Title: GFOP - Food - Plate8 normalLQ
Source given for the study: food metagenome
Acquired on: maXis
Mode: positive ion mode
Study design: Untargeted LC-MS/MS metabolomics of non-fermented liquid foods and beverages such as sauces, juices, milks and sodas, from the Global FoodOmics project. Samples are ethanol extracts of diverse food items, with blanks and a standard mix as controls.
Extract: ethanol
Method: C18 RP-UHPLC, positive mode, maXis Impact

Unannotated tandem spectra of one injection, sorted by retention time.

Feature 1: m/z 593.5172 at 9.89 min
71.0889, 1412
85.1045, 3479
87.0473, 1262
89.0631, 10000
97.1045, 933
99.1203, 998
111.1204, 714
113.1362, 931
117.0950, 1381
127.1521, 1116
129.0949, 751
131.1105, 2737
141.1677, 1113
147.1061, 2969
155.1842, 762
175.1381, 592
197.2324, 1910
241.2621, 504
285.2874, 4153
286.2910, 861
343.3314, 3162
344.3336, 770

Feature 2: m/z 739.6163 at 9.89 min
71.0889, 888
85.1045, 2544
87.0476, 970
89.0630, 9429
97.1048, 783
99.1205, 1257
111.1203, 943
113.1362, 1498
117.0947, 2390
127.1524, 1436
129.0950, 1032
131.1105, 4888
147.1061, 3894
169.2005, 3379
175.1381, 1174
177.1172, 754
213.2276, 1718
257.2554, 10000
258.2591, 1940
285.2875, 944
315.2994, 8760
316.3025, 1947

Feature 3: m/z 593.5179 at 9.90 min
71.0889, 1505
83.0888, 587
85.1044, 3491
87.0475, 1522
89.0631, 10000
90.0666, 524
97.1044, 987
99.1203, 983
111.1208, 729
113.1362, 998
117.0947, 1120
127.1520, 1148
129.0948, 622
131.1108, 3066
141.1684, 1119
147.1062, 2812
155.1841, 759
197.2326, 1748
285.2876, 3594
286.2917, 716
343.3315, 3318
344.3348, 748

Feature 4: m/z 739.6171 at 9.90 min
71.0890, 1050
85.1047, 2627
87.0475, 998
89.0632, 9810
97.1049, 875
99.1203, 1365
111.1204, 964
113.1362, 1654
117.0948, 2158
127.1521, 1309
129.0949, 1030
131.1107, 4868
147.1061, 3950
169.2006, 3496
175.1385, 1226
177.1179, 925
213.2281, 1896
257.2555, 10000
258.2588, 1865
285.2878, 1075
315.2996, 8594
316.3032, 1808

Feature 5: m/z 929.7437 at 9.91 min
85.1045, 2964
89.0630, 4724
99.1202, 2385
113.1364, 3196
117.0948, 5737
127.1522, 2156
131.1108, 1655
133.0901, 5029
135.1055, 1141
169.2005, 9854
170.2044, 1326
175.1386, 3103
177.1178, 3923
213.2281, 8823
214.2312, 1262
221.1453, 3220
257.2557, 6304
258.2592, 1180
279.1888, 1302
301.2833, 10000
302.2866, 1947
447.3830, 1270

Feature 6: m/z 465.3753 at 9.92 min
71.0878, 934
73.0316, 820
80.0590, 442
85.1044, 1130
87.0470, 895
87.0664, 307
89.0634, 6470
102.0701, 437
109.0802, 400
117.0970, 609
131.0754, 330
133.0904, 10000
134.0953, 904
175.1037, 344
177.1185, 1976
178.1215, 393
221.1417, 444
279.1903, 614

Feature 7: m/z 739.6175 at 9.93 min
71.0892, 1240
85.1047, 2710
87.0475, 1042
89.0632, 10000
97.1048, 790
99.1205, 1332
111.1206, 932
113.1363, 1604
117.0950, 1912
127.1521, 1235
129.0953, 1038
131.1108, 4629
147.1062, 3398
169.2005, 2981
175.1386, 979
177.1178, 1084
213.2282, 1459
257.2559, 8311
258.2593, 1594
285.2882, 1155
315.2998, 7124
316.3029, 1580

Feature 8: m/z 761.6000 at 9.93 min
761.6005, 10000
761.9690, 117
762.0643, 57

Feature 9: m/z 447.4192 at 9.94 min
59.0544, 384
71.0893, 4785
83.0891, 571
85.1047, 10000
86.1078, 729
97.1046, 602
99.1207, 1122
111.1207, 457
113.1358, 801
117.0949, 1595
127.1534, 720
141.1680, 1066
155.1830, 665
197.2326, 671
255.2763, 688
313.3227, 446

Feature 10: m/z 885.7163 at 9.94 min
71.0889, 550
85.1047, 1561
89.0631, 4417
99.1203, 1058
111.1205, 507
113.1365, 1372
117.0948, 1798
127.1522, 909
131.1109, 2178
133.0900, 955
161.1225, 525
169.2006, 3726
170.2038, 552
175.1387, 1262
177.1177, 3975
213.2283, 2491
235.1616, 1202
257.2557, 10000
258.2592, 1903
301.2834, 1957
345.3106, 609
403.3554, 1078

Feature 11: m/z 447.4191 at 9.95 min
59.0538, 511
71.0892, 4495
72.0929, 384
83.0889, 598
85.1046, 10000
86.1080, 764
97.1056, 814
99.1204, 1127
111.1203, 479
113.1357, 947
117.0949, 1857
127.1523, 501
141.1691, 688
155.1843, 485
197.2330, 916
255.2764, 359
313.3219, 313

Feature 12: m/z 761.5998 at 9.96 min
761.6004, 10000
761.9686, 136
762.0639, 73
